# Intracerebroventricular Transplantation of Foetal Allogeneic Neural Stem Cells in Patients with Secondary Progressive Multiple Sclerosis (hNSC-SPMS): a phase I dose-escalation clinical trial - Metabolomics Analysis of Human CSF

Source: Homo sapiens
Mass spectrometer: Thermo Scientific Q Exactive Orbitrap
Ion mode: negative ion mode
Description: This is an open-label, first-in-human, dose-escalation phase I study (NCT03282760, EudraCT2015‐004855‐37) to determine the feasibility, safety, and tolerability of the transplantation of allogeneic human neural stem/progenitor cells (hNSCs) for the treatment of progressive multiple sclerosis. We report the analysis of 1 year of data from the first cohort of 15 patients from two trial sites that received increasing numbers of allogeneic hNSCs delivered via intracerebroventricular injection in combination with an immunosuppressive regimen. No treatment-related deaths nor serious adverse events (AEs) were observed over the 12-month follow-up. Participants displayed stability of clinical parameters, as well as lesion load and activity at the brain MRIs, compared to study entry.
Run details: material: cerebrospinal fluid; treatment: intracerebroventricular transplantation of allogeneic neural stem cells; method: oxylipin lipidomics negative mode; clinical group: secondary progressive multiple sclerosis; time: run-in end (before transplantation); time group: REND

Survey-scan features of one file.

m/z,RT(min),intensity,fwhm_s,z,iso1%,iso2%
301.023,2.43,6.9e4,3,-,-,-
118.926,2.43,6.3e4,3,-,-,-
521.083,2.43,4.7e4,108,-,-,-
300.026,2.44,1.1e5,3,-,-,-
451.071,2.44,6.0e4,2,-,-,-
227.129,2.44,4.7e4,60,-,-,-
511.117,2.44,3.6e4,144,-,-,-
353.014,2.44,2.1e4,2,-,-,-
270.079,2.45,1.2e5,2,1,23,-
505.042,2.45,2.7e4,2,-,-,-
200.880,2.45,2.0e4,81,-,-,-
327.974,2.46,3.3e4,3,-,-,-
289.166,2.46,1.9e4,6,-,-,-
446.085,2.47,4.0e4,109,-,-,-
381.203,2.47,6.6e4,4,1,23,-
321.047,2.47,3.1e4,2,-,-,-
302.005,2.47,2.0e4,2,-,-,-
301.006,2.49,1.2e5,3,-,-,-
159.102,2.49,8.3e4,8,-,-,-
152.034,2.49,6.2e4,3,-,-,-
285.090,2.49,3.6e4,2,-,-,-
224.032,2.49,7.9e4,6,-,-,-
583.257,2.49,6.4e4,2,1,43,-
118.926,2.49,6.0e4,2,-,-,-
239.129,2.49,2.0e4,28,-,-,-
164.930,2.49,2.0e4,62,-,-,-
187.133,2.50,6.3e4,26,-,-,-
296.148,2.51,3.1e4,3,-,-,-
229.069,2.51,2.1e4,84,-,-,-
170.832,2.51,2.1e4,45,-,-,-
185.042,2.52,2.5e4,89,-,-,-
401.088,2.52,2.0e4,3,-,-,-
300.026,2.53,8.0e4,3,-,-,-
118.926,2.53,6.2e4,13,-,-,-
339.920,2.57,2.6e4,71,-,-,-
234.911,2.57,2.2e4,27,-,-,-
237.044,2.57,2.6e4,4,-,-,-
187.941,2.57,2.3e4,113,-,-,-
409.223,2.57,2.2e4,2,-,-,-
359.150,2.57,2.1e4,2,-,-,-
